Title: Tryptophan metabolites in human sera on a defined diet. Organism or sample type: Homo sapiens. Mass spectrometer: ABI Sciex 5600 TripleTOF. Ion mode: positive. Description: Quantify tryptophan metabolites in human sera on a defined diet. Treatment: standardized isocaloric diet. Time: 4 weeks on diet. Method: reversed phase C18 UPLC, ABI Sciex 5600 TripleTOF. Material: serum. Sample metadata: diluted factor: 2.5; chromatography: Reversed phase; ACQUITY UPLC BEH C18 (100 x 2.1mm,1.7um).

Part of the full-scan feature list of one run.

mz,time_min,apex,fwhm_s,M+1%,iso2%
436.393,15.18,1.6e2,21,-,-
395.319,15.18,1.1e2,14,-,-
81.076,15.22,8.3e2,7,-,-
93.077,15.22,8.1e2,7,-,-
91.061,15.22,7.9e2,14,-,-
328.229,15.22,7.6e2,9,-,-
111.090,15.22,7.0e2,14,-,-
343.289,15.22,4.7e2,14,-,-
486.454,15.22,2.1e2,11,-,-
294.277,15.26,9.7e2,9,-,-
383.328,15.26,8.7e2,18,-,-
402.342,15.26,8.6e2,11,-,-
376.370,15.26,6.7e2,11,-,-
496.396,15.26,4.7e2,11,-,-
285.294,15.26,4.1e2,14,-,-
443.392,15.26,1.8e2,21,-,-
385.384,15.26,1.7e2,21,-,-
279.125,15.26,1.7e2,53,-,-
359.335,15.26,1.5e2,37,-,-
266.282,15.26,1.3e2,16,-,-
479.478,15.26,1.1e2,18,-,-
159.154,15.26,1.1e2,48,-,-
477.422,15.26,9.4e1,14,-,-
175.166,15.26,9.4e1,44,-,-
255.258,15.26,8.1e1,25,-,-
321.278,15.30,6.8e2,11,-,-
227.225,15.30,5.1e2,11,-,-
461.383,15.30,3.5e2,23,-,-
229.169,15.30,3.3e2,16,-,-
447.403,15.30,3.2e2,23,-,-
199.190,15.30,2.7e2,16,-,-
421.381,15.30,2.5e2,11,-,-
310.349,15.30,2.1e2,16,-,-
191.200,15.30,2.0e2,9,-,-
403.405,15.30,1.7e2,18,-,-
416.332,15.30,1.4e2,21,-,-
247.271,15.30,1.2e2,14,-,-
405.420,15.30,1.1e2,18,-,-
436.369,15.30,1.0e2,14,-,-
411.315,15.33,8.6e2,11,-,-
283.296,15.33,8.4e2,9,-,-
281.280,15.33,6.5e2,11,28,-
265.283,15.33,4.8e2,18,-,-
365.313,15.33,4.7e2,9,-,-
324.328,15.33,4.0e2,9,-,-
387.298,15.33,2.6e2,14,-,-
403.326,15.33,2.4e2,110,-,-
438.344,15.33,2.3e2,23,-,-
249.211,15.33,2.3e2,18,-,-
449.870,15.33,1.1e2,21,-,-
368.236,15.33,1.1e2,28,-,-
270.310,15.33,9.1e1,74,-,-
331.303,15.37,1.0e3,9,-,-
389.314,15.37,4.9e2,11,-,-
313.366,15.37,3.9e2,25,-,-
383.365,15.37,3.2e2,14,-,-
435.865,15.37,1.1e2,14,-,-
280.193,15.37,1.0e2,18,-,-
287.305,15.37,8.8e1,18,-,-
223.089,15.37,7.2e1,25,-,-
464.371,15.41,6.2e2,9,-,-
371.151,15.45,1.2e2,14,-,-
381.328,15.45,1.0e2,28,-,-
254.277,15.49,8.8e2,9,-,-
345.321,15.49,7.7e1,16,-,-
234.119,15.49,7.1e1,16,-,-
277.248,15.53,8.0e2,14,-,-
435.326,15.53,4.9e2,14,-,-
395.324,15.53,3.2e2,11,-,-
384.372,15.53,2.4e2,131,-,-
416.328,15.53,2.4e2,28,-,-
380.294,15.53,2.2e2,18,-,-
402.313,15.53,1.9e2,11,-,-
371.274,15.53,1.9e2,46,-,-
433.385,15.53,1.7e2,37,-,-
359.341,15.53,1.4e2,37,-,-
490.418,15.53,1.4e2,18,-,-
485.442,15.53,1.4e2,14,-,-
431.803,15.53,8.1e1,28,-,-
429.294,15.53,8.0e1,21,-,-
422.311,15.56,4.1e2,9,-,-
468.447,15.56,4.0e2,23,-,-
400.326,15.56,3.7e2,7,-,-
419.802,15.56,2.5e2,71,61,-
402.823,15.56,2.5e2,46,-,-
209.213,15.56,2.2e2,16,-,-
424.415,15.56,2.1e2,11,-,-
490.374,15.56,2.0e2,18,-,-
363.208,15.56,1.8e2,83,-,-
467.424,15.56,1.3e2,11,-,-
92.044,15.56,9.2e1,32,-,-
187.080,15.56,8.7e1,21,-,-
103.964,15.56,8.4e1,28,-,-
240.222,15.56,8.1e1,18,-,-
169.104,15.56,7.2e1,18,-,-
51.013,15.56,7.0e1,32,-,-
421.306,15.60,7.0e2,21,-,-
217.129,15.60,4.5e2,28,-,-
226.205,15.60,2.3e2,28,-,-
211.191,15.60,2.0e2,14,-,-
